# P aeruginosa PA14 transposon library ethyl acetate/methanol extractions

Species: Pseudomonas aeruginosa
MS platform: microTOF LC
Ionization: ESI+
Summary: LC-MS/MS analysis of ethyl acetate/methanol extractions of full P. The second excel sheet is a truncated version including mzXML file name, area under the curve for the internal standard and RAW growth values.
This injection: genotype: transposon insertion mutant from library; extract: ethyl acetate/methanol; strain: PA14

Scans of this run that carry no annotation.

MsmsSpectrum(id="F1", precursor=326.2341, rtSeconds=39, mz_values=np.array([70.068, 106.070, 109.072, 116.070, 146.030, 150.074, 167.118, 172.044, 180.049, 182.047, 183.154, 190.030, 191.048, 194.038, 195.114, 207.044, 211.145, 213.129, 215.133, 220.112, 224.016, 228.108, 229.164, 230.115]), intensity_values=np.array([3982, 561, 679, 1888, 2978, 973, 619, 3423, 1180, 973, 472, 2005, 619, 944, 679, 561, 796, 9999, 619, 767, 856, 737, 619, 737]))

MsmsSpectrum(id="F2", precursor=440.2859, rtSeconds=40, mz_values=np.array([70.068, 72.083, 84.052, 130.055, 134.072, 136.080, 147.080, 148.082, 167.118, 169.136, 183.153, 184.113, 197.131, 203.107, 211.141, 215.147, 226.091, 227.104, 229.156, 230.117, 244.130, 262.139, 280.105, 301.195, 307.992, 326.212, 327.210, 350.165]), intensity_values=np.array([1000, 1428, 821, 1142, 1000, 1000, 3142, 964, 1250, 1178, 1571, 1142, 785, 1678, 1714, 1214, 1428, 1786, 2536, 6391, 9999, 821, 1000, 1071, 1821, 1428, 857, 893]))

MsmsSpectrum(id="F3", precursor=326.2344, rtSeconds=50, mz_values=np.array([87.041, 94.070, 95.076, 98.068, 116.073, 120.056, 137.078, 139.131, 144.045, 146.024, 149.076, 172.049, 173.053, 180.052, 183.155, 184.083, 185.095, 190.040, 191.040, 192.025, 213.130, 214.129, 215.144, 227.127, 229.159, 230.115, 248.100, 257.076]), intensity_values=np.array([690, 856, 967, 884, 2348, 884, 746, 580, 801, 2265, 801, 3066, 690, 1380, 884, 912, 773, 2430, 690, 829, 9999, 2209, 746, 773, 552, 1022, 690, 718]))

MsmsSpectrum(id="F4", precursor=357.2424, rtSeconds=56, mz_values=np.array([70.068, 84.046, 85.055, 86.101, 87.101, 98.068, 101.076, 126.062, 130.058, 131.056, 132.065, 141.062, 147.078, 156.075, 169.110, 181.077, 183.145, 195.123, 198.126, 209.099, 227.106, 244.134, 245.131, 246.131, 247.108, 262.067, 280.052, 288.207]), intensity_values=np.array([1876, 980, 1008, 1709, 784, 756, 728, 644, 1597, 868, 588, 1120, 4846, 700, 672, 868, 700, 924, 756, 952, 1988, 9999, 1737, 672, 1036, 897, 897, 897]))

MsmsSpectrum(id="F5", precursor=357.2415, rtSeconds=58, mz_values=np.array([70.068, 71.064, 84.052, 86.092, 87.100, 121.046, 129.108, 130.056, 130.109, 147.080, 158.048, 173.095, 180.109, 181.102, 183.124, 185.113, 189.089, 199.078, 211.144, 227.103, 235.063, 240.143, 242.182, 244.132, 245.128, 246.116, 268.065, 285.109]), intensity_values=np.array([2189, 585, 1037, 811, 604, 528, 585, 1660, 622, 3491, 434, 415, 528, 811, 415, 698, 547, 736, 1774, 698, 585, 415, 528, 9999, 1113, 622, 585, 415]))

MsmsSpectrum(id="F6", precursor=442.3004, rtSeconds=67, mz_values=np.array([70.068, 86.098, 113.102, 147.083, 166.032, 167.085, 169.143, 181.102, 185.170, 195.069, 207.117, 211.147, 212.119, 213.091, 215.147, 228.118, 229.174, 230.118, 231.116, 244.132, 253.105, 341.182, 344.191, 355.169, 365.295, 394.185, 411.155, 418.112]), intensity_values=np.array([2374, 754, 1061, 838, 531, 670, 670, 586, 1396, 838, 670, 1033, 1340, 1089, 1173, 643, 670, 9999, 1089, 978, 893, 559, 810, 754, 615, 559, 643, 643]))

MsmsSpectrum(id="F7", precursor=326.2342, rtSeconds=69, mz_values=np.array([70.052, 86.104, 91.071, 110.073, 116.077, 117.082, 144.076, 154.099, 169.052, 176.085, 185.165, 190.033, 195.114, 211.146, 213.124, 214.133, 215.138, 229.159, 283.068, 285.099]), intensity_values=np.array([920, 1466, 1034, 1178, 776, 862, 575, 948, 546, 718, 747, 804, 690, 747, 9999, 575, 603, 661, 833, 948]))

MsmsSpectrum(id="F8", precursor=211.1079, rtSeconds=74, mz_values=np.array([115.056, 143.052, 161.084, 166.073, 167.064, 168.073, 169.078, 170.073, 182.082, 183.098, 184.098, 196.068, 197.075, 198.070]), intensity_values=np.array([1449, 1310, 2001, 1310, 3724, 9999, 4898, 2207, 1587, 8691, 2552, 7106, 3311, 1862]))

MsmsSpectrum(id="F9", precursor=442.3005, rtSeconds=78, mz_values=np.array([86.101, 133.071, 140.072, 147.068, 163.080, 173.132, 185.166, 200.150, 201.134, 213.094, 214.092, 227.839, 229.868, 230.117, 231.121, 232.131, 233.072, 244.135, 247.047, 255.148, 277.105, 293.130, 316.095, 329.183, 339.184]), intensity_values=np.array([522, 653, 615, 709, 746, 709, 2052, 578, 373, 2146, 355, 895, 242, 9999, 840, 410, 671, 1586, 485, 671, 541, 522, 690, 615, 541]))

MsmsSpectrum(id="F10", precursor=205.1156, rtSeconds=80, mz_values=np.array([82.071, 91.059, 115.059, 116.061, 117.064, 118.069, 119.078, 128.062, 130.071, 132.083, 138.965, 140.057, 142.062, 143.076, 144.087, 145.079, 146.064, 147.065, 159.102, 170.061, 171.071, 188.082, 189.071, 190.080]), intensity_values=np.array([527, 1107, 2267, 650, 1634, 6220, 475, 562, 2285, 2636, 809, 510, 527, 3427, 2671, 228, 9999, 1230, 1177, 2109, 510, 1230, 475, 650]))

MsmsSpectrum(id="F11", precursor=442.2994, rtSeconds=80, mz_values=np.array([86.104, 116.063, 131.056, 133.070, 147.083, 167.085, 185.165, 205.076, 209.131, 211.145, 212.100, 213.089, 214.101, 214.166, 227.106, 230.119, 231.114, 233.064, 244.133, 303.089, 306.204, 329.185, 333.071, 365.197, 421.167]), intensity_values=np.array([1366, 441, 550, 1189, 573, 485, 661, 418, 485, 529, 441, 2004, 573, 418, 969, 9999, 1542, 1322, 1916, 418, 639, 507, 529, 418, 441]))

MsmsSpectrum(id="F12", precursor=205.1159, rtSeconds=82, mz_values=np.array([91.056, 115.062, 116.061, 117.063, 118.067, 119.084, 128.052, 130.069, 131.085, 132.083, 133.092, 134.065, 142.066, 143.074, 144.084, 145.087, 146.065, 147.071, 158.088, 159.093, 160.095, 170.066, 171.063, 188.082, 189.080]), intensity_values=np.array([1649, 3532, 2248, 1328, 7494, 643, 835, 3020, 493, 2356, 1199, 835, 3383, 6830, 9013, 1991, 9999, 1306, 514, 1178, 493, 2934, 1070, 600, 964]))

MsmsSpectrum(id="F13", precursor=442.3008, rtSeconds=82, mz_values=np.array([70.069, 84.046, 86.099, 112.088, 130.000, 130.058, 146.072, 147.075, 154.091, 167.085, 171.055, 175.122, 185.175, 188.082, 200.141, 211.136, 212.110, 213.095, 214.091, 227.108, 228.108, 230.118, 231.114, 234.077, 239.136, 244.140, 262.190, 350.176]), intensity_values=np.array([2571, 681, 2636, 571, 571, 593, 857, 857, 505, 439, 637, 923, 857, 439, 769, 505, 659, 1472, 1582, 989, 593, 9999, 1252, 527, 637, 615, 483, 439]))

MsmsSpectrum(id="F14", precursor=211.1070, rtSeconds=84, mz_values=np.array([140.057, 142.071, 167.060, 168.074, 169.079, 179.066, 182.090, 183.093, 184.100, 192.081, 195.123, 196.067, 197.066, 198.123, 205.141]), intensity_values=np.array([1395, 1395, 1860, 9652, 5231, 1105, 1279, 2849, 1977, 1685, 1570, 9999, 2267, 1105, 1570]))

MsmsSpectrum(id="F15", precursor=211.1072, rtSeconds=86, mz_values=np.array([115.063, 118.057, 166.073, 168.073, 169.078, 170.073, 181.077, 183.096, 192.063, 196.067, 197.067, 209.067]), intensity_values=np.array([539, 472, 472, 9999, 1079, 562, 674, 1843, 674, 7300, 741, 629]))

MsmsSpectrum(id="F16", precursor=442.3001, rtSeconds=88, mz_values=np.array([70.070, 70.908, 86.100, 87.100, 128.074, 146.064, 147.079, 169.143, 171.072, 173.129, 185.170, 188.073, 213.096, 214.133, 215.091, 227.099, 230.118, 231.117, 233.074, 241.161, 244.132, 313.148]), intensity_values=np.array([857, 276, 1454, 668, 392, 276, 436, 465, 291, 727, 1410, 465, 1366, 276, 450, 291, 9999, 363, 712, 305, 1816, 407]))

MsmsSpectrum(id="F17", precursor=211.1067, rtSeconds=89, mz_values=np.array([104.058, 141.069, 154.075, 166.073, 168.071, 169.093, 180.074, 181.079, 182.085, 183.095, 184.100, 196.068, 197.075]), intensity_values=np.array([464, 509, 1194, 464, 9999, 774, 487, 1260, 575, 3848, 509, 4357, 1504]))

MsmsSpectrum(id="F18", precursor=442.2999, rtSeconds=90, mz_values=np.array([70.071, 86.101, 115.090, 130.058, 133.068, 144.091, 147.068, 155.121, 180.074, 184.108, 185.166, 186.170, 211.155, 212.110, 213.087, 214.119, 227.118, 230.118, 231.118, 232.135, 233.077, 234.077, 244.133, 311.110, 362.376]), intensity_values=np.array([785, 648, 255, 196, 383, 294, 294, 294, 324, 265, 1854, 746, 324, 245, 3003, 245, 334, 9999, 1384, 255, 687, 334, 1236, 422, 343]))

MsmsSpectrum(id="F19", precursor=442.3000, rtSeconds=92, mz_values=np.array([70.069, 86.100, 116.070, 133.063, 144.030, 147.084, 167.068, 183.150, 184.100, 185.096, 185.172, 186.007, 186.164, 198.135, 211.145, 213.091, 214.100, 227.102, 230.117, 231.115, 232.127, 233.071, 234.083, 244.133, 245.135, 274.110, 280.137, 350.368]), intensity_values=np.array([581, 830, 280, 633, 239, 1017, 311, 259, 322, 654, 986, 270, 332, 488, 301, 830, 591, 633, 9999, 1483, 332, 1328, 415, 923, 353, 280, 290, 415]))

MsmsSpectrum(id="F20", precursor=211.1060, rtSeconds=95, mz_values=np.array([92.053, 109.112, 112.054, 118.056, 119.056, 136.058, 138.132, 140.061, 142.048, 168.071, 169.074, 170.084, 179.066, 182.083, 183.097, 184.096, 185.078, 192.077, 193.073, 196.069, 197.068]), intensity_values=np.array([253, 234, 351, 361, 351, 234, 273, 244, 273, 9999, 1101, 263, 409, 760, 3208, 624, 253, 234, 526, 2807, 975]))

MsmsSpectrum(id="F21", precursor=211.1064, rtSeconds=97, mz_values=np.array([70.073, 83.976, 84.960, 91.059, 105.052, 118.056, 120.052, 154.067, 155.058, 156.075, 166.073, 167.068, 168.073, 169.077, 179.066, 181.078, 182.088, 183.097, 184.103, 193.087, 194.091, 196.069, 197.065, 197.131, 209.085]), intensity_values=np.array([280, 413, 467, 493, 267, 573, 280, 427, 507, 320, 307, 453, 9999, 1921, 413, 293, 653, 5252, 1374, 640, 320, 4468, 840, 667, 360]))

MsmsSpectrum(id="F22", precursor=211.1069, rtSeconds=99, mz_values=np.array([78.057, 98.061, 118.057, 127.095, 133.078, 136.996, 140.057, 141.065, 142.055, 148.121, 154.067, 165.064, 166.065, 167.060, 167.894, 168.072, 169.078, 180.074, 181.083, 182.089, 183.095, 184.103, 192.072, 193.080, 194.083, 196.067, 197.070, 198.079]), intensity_values=np.array([187, 178, 280, 290, 262, 299, 374, 280, 542, 187, 178, 271, 215, 580, 206, 9999, 1262, 215, 898, 458, 4617, 654, 224, 262, 271, 4458, 1271, 252]))

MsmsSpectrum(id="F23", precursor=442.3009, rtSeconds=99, mz_values=np.array([70.066, 86.099, 130.051, 133.061, 138.058, 139.085, 147.079, 167.159, 169.135, 173.131, 181.102, 185.087, 185.169, 211.146, 213.095, 214.099, 227.111, 230.118, 231.118, 233.068, 244.132, 246.046, 259.021, 281.098, 298.139, 310.144, 327.222, 329.186]), intensity_values=np.array([514, 878, 214, 1147, 229, 380, 1226, 222, 261, 878, 261, 269, 775, 237, 2286, 380, 680, 9999, 973, 791, 3679, 261, 229, 237, 229, 261, 214, 490]))

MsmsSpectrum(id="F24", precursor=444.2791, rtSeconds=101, mz_values=np.array([70.069, 71.069, 84.052, 86.101, 98.061, 116.070, 118.043, 130.053, 147.081, 148.097, 169.168, 170.064, 173.133, 174.134, 185.096, 185.165, 186.173, 201.125, 209.104, 213.100, 227.104, 228.128, 230.119, 231.995, 233.064, 244.134, 245.139, 329.178]), intensity_values=np.array([1178, 259, 384, 580, 259, 527, 259, 928, 3625, 348, 348, 286, 2644, 312, 232, 1384, 312, 312, 393, 839, 1455, 312, 5517, 250, 259, 9999, 1169, 616]))

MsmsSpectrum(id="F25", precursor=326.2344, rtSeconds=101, mz_values=np.array([70.030, 70.068, 86.101, 98.068, 116.076, 120.046, 128.118, 130.124, 132.087, 137.983, 146.034, 155.161, 167.151, 181.102, 186.173, 190.037, 192.895, 213.129, 214.124, 215.133, 276.829]), intensity_values=np.array([720, 1439, 874, 643, 720, 797, 668, 797, 668, 771, 694, 951, 925, 848, 591, 1362, 694, 9999, 874, 643, 1028]))

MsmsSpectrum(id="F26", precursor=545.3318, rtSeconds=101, mz_values=np.array([74.066, 119.082, 153.111, 155.090, 177.068, 181.137, 186.086, 200.114, 202.126, 203.105, 215.143, 216.148, 217.143, 225.096, 227.060, 230.118, 231.116, 233.132, 241.152, 244.136, 245.083, 252.109, 288.121, 298.181, 316.191, 317.200, 331.179, 363.215]), intensity_values=np.array([1199, 1117, 1471, 790, 926, 763, 954, 899, 845, 1444, 6347, 3459, 817, 845, 1172, 9999, 1499, 817, 872, 872, 817, 1254, 817, 1362, 4877, 763, 1662, 790]))

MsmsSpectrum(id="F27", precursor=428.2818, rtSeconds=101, mz_values=np.array([70.073, 86.101, 130.058, 140.072, 143.152, 147.085, 148.121, 157.142, 181.102, 201.125, 211.146, 213.123, 217.118, 227.108, 229.111, 244.134, 245.144, 246.147, 249.106, 253.105, 282.147, 295.131, 296.172, 313.036, 314.176, 326.220, 380.197, 403.757]), intensity_values=np.array([591, 591, 613, 525, 744, 1576, 547, 1772, 591, 591, 722, 744, 897, 2319, 744, 9999, 897, 809, 503, 722, 547, 722, 722, 460, 766, 503, 591, 809]))

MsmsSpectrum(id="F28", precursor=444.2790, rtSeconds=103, mz_values=np.array([70.071, 84.046, 86.101, 116.070, 129.108, 130.052, 147.080, 148.090, 149.092, 169.138, 173.130, 174.139, 195.079, 197.133, 199.186, 200.120, 211.146, 215.138, 217.132, 227.108, 230.117, 231.110, 244.133, 245.142, 246.141, 312.697, 393.727, 429.119]), intensity_values=np.array([563, 307, 514, 630, 257, 1649, 2907, 273, 249, 414, 2378, 522, 249, 936, 423, 257, 282, 348, 249, 1623, 1027, 365, 9999, 1119, 249, 257, 348, 249]))

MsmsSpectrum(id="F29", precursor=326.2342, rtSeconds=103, mz_values=np.array([70.068, 86.100, 112.081, 116.079, 117.082, 120.046, 126.062, 139.010, 146.034, 172.046, 183.150, 190.046, 192.037, 213.126, 214.133, 216.224, 217.128, 222.008, 225.134, 226.120, 232.014, 249.095, 253.085, 304.178]), intensity_values=np.array([2124, 1202, 579, 1416, 515, 644, 493, 408, 1116, 644, 2016, 1738, 451, 9999, 1459, 493, 644, 579, 408, 601, 622, 451, 644, 451]))

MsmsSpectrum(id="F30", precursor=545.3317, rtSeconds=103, mz_values=np.array([111.065, 119.088, 153.107, 171.118, 185.097, 186.086, 195.092, 199.118, 202.124, 212.106, 213.097, 215.143, 216.147, 230.118, 231.117, 244.133, 266.117, 283.133, 287.133, 296.136, 298.174, 314.138, 316.190, 326.174, 331.167, 332.397, 409.206, 450.236]), intensity_values=np.array([462, 439, 601, 554, 889, 623, 1131, 577, 462, 462, 554, 9999, 1074, 6513, 1108, 1028, 508, 531, 669, 577, 1662, 843, 2459, 462, 1039, 450, 704, 473]))

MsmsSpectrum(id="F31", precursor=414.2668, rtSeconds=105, mz_values=np.array([70.073, 71.074, 86.102, 110.073, 115.091, 116.084, 130.054, 140.087, 143.121, 147.079, 148.087, 157.088, 168.075, 169.129, 171.151, 195.123, 198.135, 212.110, 213.128, 214.126, 219.111, 227.032, 227.111, 243.165, 244.135, 245.137, 267.179, 298.040]), intensity_values=np.array([616, 260, 549, 366, 270, 241, 925, 376, 1378, 3459, 299, 260, 279, 356, 337, 279, 327, 347, 1589, 703, 279, 260, 1252, 299, 9999, 1194, 241, 308]))

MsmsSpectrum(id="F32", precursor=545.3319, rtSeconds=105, mz_values=np.array([84.041, 119.084, 141.062, 154.083, 169.110, 171.122, 181.094, 195.087, 199.113, 203.113, 212.104, 215.141, 230.119, 231.126, 244.130, 269.120, 270.115, 272.165, 283.110, 298.180, 313.151, 314.142, 316.194, 331.169, 331.700, 348.191, 510.248, 528.293]), intensity_values=np.array([801, 2311, 915, 892, 778, 1030, 1030, 1053, 1670, 892, 824, 9999, 8578, 2289, 1258, 870, 915, 1144, 1258, 2883, 1144, 1418, 3044, 2311, 1121, 846, 846, 961]))

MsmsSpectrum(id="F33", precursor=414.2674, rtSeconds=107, mz_values=np.array([70.069, 71.069, 84.049, 86.100, 87.094, 110.072, 112.041, 115.090, 116.074, 130.057, 143.123, 147.081, 148.083, 165.105, 171.141, 188.082, 198.121, 199.114, 213.129, 214.125, 226.124, 227.106, 244.133, 245.140, 249.166, 306.138, 384.185, 398.814]), intensity_values=np.array([814, 153, 283, 513, 153, 162, 148, 144, 238, 715, 1426, 3440, 337, 144, 229, 153, 153, 148, 1196, 180, 180, 1650, 9999, 634, 193, 180, 175, 157]))

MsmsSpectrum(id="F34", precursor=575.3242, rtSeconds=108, mz_values=np.array([70.071, 114.060, 115.090, 120.087, 153.103, 192.045, 194.127, 201.143, 212.106, 216.104, 217.137, 226.119, 227.179, 234.117, 244.137, 245.135, 246.137, 247.139, 314.145, 323.171, 326.174, 331.168, 341.665, 349.187, 365.160, 378.115, 428.219, 429.226]), intensity_values=np.array([1136, 1108, 1440, 2383, 1136, 942, 1136, 1883, 1385, 1385, 9999, 4514, 969, 2077, 1551, 4460, 1246, 886, 1440, 1274, 1025, 3408, 942, 886, 969, 942, 6923, 1689]))

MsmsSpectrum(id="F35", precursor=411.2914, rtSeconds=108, mz_values=np.array([70.070, 72.083, 86.100, 113.075, 116.074, 130.051, 141.077, 143.121, 147.079, 166.087, 169.101, 171.154, 180.109, 199.125, 202.139, 207.117, 213.127, 222.150, 223.120, 227.109, 235.132, 242.063, 244.134, 248.080, 250.122, 257.065, 359.198, 371.055]), intensity_values=np.array([358, 380, 603, 458, 615, 603, 369, 849, 2680, 380, 391, 514, 424, 346, 313, 402, 5161, 324, 358, 682, 324, 346, 9999, 313, 335, 447, 402, 424]))

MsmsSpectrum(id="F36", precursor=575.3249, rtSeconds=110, mz_values=np.array([70.073, 120.082, 127.088, 152.072, 183.115, 195.117, 216.112, 217.138, 218.136, 226.122, 227.101, 234.120, 240.113, 244.132, 245.132, 246.126, 266.075, 306.160, 314.140, 323.180, 331.167, 332.173, 342.187, 359.216, 398.229, 410.198, 428.214, 471.243]), intensity_values=np.array([1003, 1741, 1387, 1003, 1091, 1474, 944, 7021, 1828, 4926, 2182, 1239, 1799, 4306, 8290, 2624, 973, 1062, 1474, 2153, 8817, 1210, 1741, 914, 944, 1976, 9999, 1593]))

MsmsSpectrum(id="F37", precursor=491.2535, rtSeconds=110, mz_values=np.array([70.070, 101.029, 120.087, 121.086, 147.080, 153.064, 171.083, 173.145, 181.100, 182.049, 183.151, 184.152, 195.111, 199.079, 217.131, 227.109, 229.162, 230.162, 244.133, 245.127, 246.047, 263.068, 324.151, 341.187, 342.186, 372.186, 391.819, 392.181]), intensity_values=np.array([1637, 833, 1140, 673, 2106, 804, 1404, 673, 1213, 9032, 1462, 818, 687, 629, 2295, 1067, 9999, 1067, 6357, 1857, 614, 1023, 658, 4050, 1169, 775, 643, 760]))

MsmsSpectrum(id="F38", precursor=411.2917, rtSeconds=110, mz_values=np.array([70.070, 86.102, 98.064, 116.077, 117.075, 130.051, 140.072, 147.079, 171.152, 172.216, 183.175, 193.142, 199.150, 209.103, 213.129, 214.130, 227.105, 229.163, 233.096, 236.081, 244.137, 245.127, 252.133, 262.149, 298.105, 308.115, 310.110, 373.256]), intensity_values=np.array([976, 1016, 417, 1016, 443, 456, 859, 742, 1354, 404, 508, 495, 976, 417, 9999, 1146, 950, 456, 482, 404, 1016, 469, 456, 377, 377, 377, 391, 365]))

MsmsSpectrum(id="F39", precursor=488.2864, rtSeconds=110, mz_values=np.array([55.014, 81.035, 115.090, 120.087, 126.056, 129.064, 132.109, 136.095, 147.084, 155.121, 157.069, 171.076, 182.053, 183.154, 199.073, 201.146, 213.132, 217.138, 229.162, 235.102, 244.135, 245.128, 250.173, 301.151, 326.289, 339.107, 341.185, 342.179]), intensity_values=np.array([1550, 1171, 1108, 3354, 1361, 1012, 1108, 1202, 2849, 1171, 1993, 2849, 7626, 2405, 1202, 1898, 1108, 5253, 9174, 1361, 9999, 4209, 1202, 1772, 1266, 1171, 7782, 1487]))

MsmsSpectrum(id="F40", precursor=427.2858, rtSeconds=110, mz_values=np.array([86.100, 110.072, 155.129, 159.076, 181.102, 183.151, 195.081, 196.130, 203.077, 211.163, 213.132, 215.140, 217.123, 218.121, 234.126, 245.117, 259.165, 275.135, 306.182, 308.202, 309.157, 314.177, 315.179, 316.178, 330.134, 344.676, 353.189, 360.194]), intensity_values=np.array([1749, 705, 992, 757, 705, 2820, 940, 966, 731, 757, 731, 2063, 9999, 2115, 1018, 783, 705, 731, 757, 1462, 914, 5507, 1122, 783, 757, 809, 783, 783]))

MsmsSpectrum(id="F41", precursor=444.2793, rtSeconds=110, mz_values=np.array([70.069, 72.088, 86.102, 98.099, 104.879, 129.108, 130.055, 147.080, 156.067, 173.129, 183.113, 183.193, 187.157, 199.109, 200.150, 203.110, 213.123, 214.129, 227.107, 229.151, 230.120, 231.102, 241.102, 244.133, 245.126, 248.090, 263.103, 281.077]), intensity_values=np.array([1478, 1326, 1456, 717, 587, 630, 1761, 4304, 674, 3174, 891, 739, 739, 782, 739, 630, 826, 1174, 3022, 630, 1348, 4782, 935, 9999, 1326, 891, 1108, 609]))

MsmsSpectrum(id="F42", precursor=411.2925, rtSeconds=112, mz_values=np.array([70.069, 71.074, 72.088, 86.100, 98.061, 106.064, 109.078, 116.075, 120.053, 143.113, 157.064, 167.089, 168.088, 171.156, 173.095, 183.150, 196.068, 197.133, 213.127, 214.130, 215.141, 223.234, 244.140, 248.108, 249.136, 300.145, 332.699, 394.207]), intensity_values=np.array([498, 376, 933, 146, 239, 166, 146, 1484, 171, 161, 161, 151, 151, 918, 146, 195, 146, 322, 9999, 1318, 347, 146, 303, 146, 146, 156, 205, 190]))

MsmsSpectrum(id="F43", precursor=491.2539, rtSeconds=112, mz_values=np.array([120.087, 136.072, 139.051, 147.080, 154.049, 164.034, 171.080, 181.059, 182.049, 183.059, 183.154, 195.123, 199.077, 201.132, 217.140, 218.139, 226.062, 229.158, 243.138, 244.133, 245.122, 246.051, 247.126, 263.074, 341.185, 342.194, 392.197, 429.251]), intensity_values=np.array([902, 752, 767, 1067, 601, 616, 1444, 616, 6030, 947, 782, 691, 1142, 827, 2512, 752, 556, 9999, 646, 6376, 1188, 1699, 1098, 977, 5561, 677, 662, 691]))

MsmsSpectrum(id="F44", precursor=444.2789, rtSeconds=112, mz_values=np.array([70.073, 86.098, 116.077, 128.110, 130.058, 147.080, 159.084, 173.131, 183.107, 184.103, 211.188, 212.132, 213.101, 214.129, 215.134, 216.102, 217.124, 227.109, 230.121, 231.107, 232.102, 244.135, 245.127, 246.136, 297.116, 310.155, 322.157, 402.719]), intensity_values=np.array([897, 1952, 1081, 1267, 1820, 6913, 923, 3061, 844, 844, 923, 844, 871, 2163, 950, 950, 897, 2005, 1424, 2428, 1399, 9999, 4379, 923, 923, 871, 923, 923]))

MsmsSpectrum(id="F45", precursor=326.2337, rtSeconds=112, mz_values=np.array([70.067, 86.100, 91.022, 95.061, 112.081, 116.076, 144.019, 147.037, 154.036, 172.049, 175.013, 178.095, 179.109, 181.094, 183.151, 184.160, 185.165, 190.042, 194.100, 213.128, 214.130, 215.142, 217.124, 229.163, 230.164, 272.140, 284.163, 322.186]), intensity_values=np.array([2610, 765, 522, 470, 713, 1322, 470, 452, 557, 1687, 643, 522, 452, 539, 2383, 487, 661, 870, 539, 9999, 1235, 487, 539, 1078, 487, 487, 470, 748]))

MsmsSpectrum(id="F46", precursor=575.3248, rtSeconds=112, mz_values=np.array([120.087, 127.066, 148.062, 195.114, 199.106, 215.143, 216.109, 217.139, 226.118, 227.105, 234.117, 240.104, 244.134, 245.132, 246.140, 260.089, 295.186, 305.144, 314.142, 323.171, 331.163, 332.169, 345.173, 428.220, 429.229, 430.233, 470.248, 514.240]), intensity_values=np.array([1756, 771, 716, 806, 645, 716, 1219, 5717, 1129, 968, 1451, 716, 663, 2438, 663, 663, 788, 752, 932, 914, 3925, 627, 681, 9999, 1236, 681, 735, 735]))

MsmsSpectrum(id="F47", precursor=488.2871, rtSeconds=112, mz_values=np.array([70.070, 129.075, 147.077, 148.059, 163.088, 164.042, 167.113, 171.080, 181.059, 182.044, 195.118, 213.137, 215.145, 217.137, 223.076, 229.158, 244.135, 245.125, 247.134, 249.095, 250.102, 259.118, 268.138, 278.156, 324.162, 341.186, 342.183, 427.219]), intensity_values=np.array([685, 1041, 2361, 888, 837, 1269, 863, 710, 812, 914, 1548, 736, 1218, 4924, 837, 9999, 9213, 2234, 762, 787, 685, 863, 812, 1041, 964, 7485, 2817, 1396]))

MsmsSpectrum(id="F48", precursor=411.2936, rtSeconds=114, mz_values=np.array([70.070, 72.083, 116.075, 117.085, 155.089, 171.152, 172.156, 199.153, 213.128, 214.130, 215.136]), intensity_values=np.array([847, 377, 1321, 164, 102, 1522, 119, 329, 9999, 1210, 224]))

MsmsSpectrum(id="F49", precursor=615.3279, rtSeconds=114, mz_values=np.array([129.106, 150.064, 151.067, 177.103, 181.102, 199.108, 205.102, 209.094, 210.096, 222.132, 230.122, 240.139, 241.139, 247.116, 248.123, 249.110, 286.145, 333.161, 341.182, 351.168, 358.150, 369.180, 376.162, 377.158, 394.118, 407.196, 420.226, 466.231]), intensity_values=np.array([715, 599, 170, 195, 613, 224, 249, 693, 198, 624, 213, 1577, 238, 9999, 732, 278, 718, 314, 159, 841, 213, 1725, 617, 191, 162, 162, 188, 382]))

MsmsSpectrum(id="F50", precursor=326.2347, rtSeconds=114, mz_values=np.array([70.072, 86.095, 98.061, 102.097, 116.076, 126.034, 137.018, 144.052, 146.061, 153.143, 167.085, 169.101, 183.153, 190.032, 208.082, 209.085, 211.145, 213.129, 214.129, 215.137, 221.068, 223.063, 229.158, 232.082, 244.130, 252.183, 295.097, 324.220]), intensity_values=np.array([1061, 770, 596, 538, 1671, 436, 320, 668, 320, 407, 363, 480, 1294, 857, 320, 450, 581, 9999, 1119, 552, 581, 538, 930, 480, 436, 349, 480, 363]))

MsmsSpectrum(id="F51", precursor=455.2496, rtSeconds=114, mz_values=np.array([86.104, 110.072, 133.063, 156.028, 169.068, 170.089, 181.094, 193.151, 194.118, 195.084, 197.127, 199.105, 209.103, 211.147, 215.142, 225.124, 226.158, 229.159, 236.081, 241.089, 245.109, 262.139, 267.127, 286.154, 307.142, 330.134, 357.165, 447.682]), intensity_values=np.array([897, 1122, 865, 1315, 994, 929, 865, 1122, 865, 1410, 801, 1538, 1538, 3174, 9999, 801, 929, 1443, 961, 833, 1794, 833, 1089, 1025, 833, 897, 865, 865]))
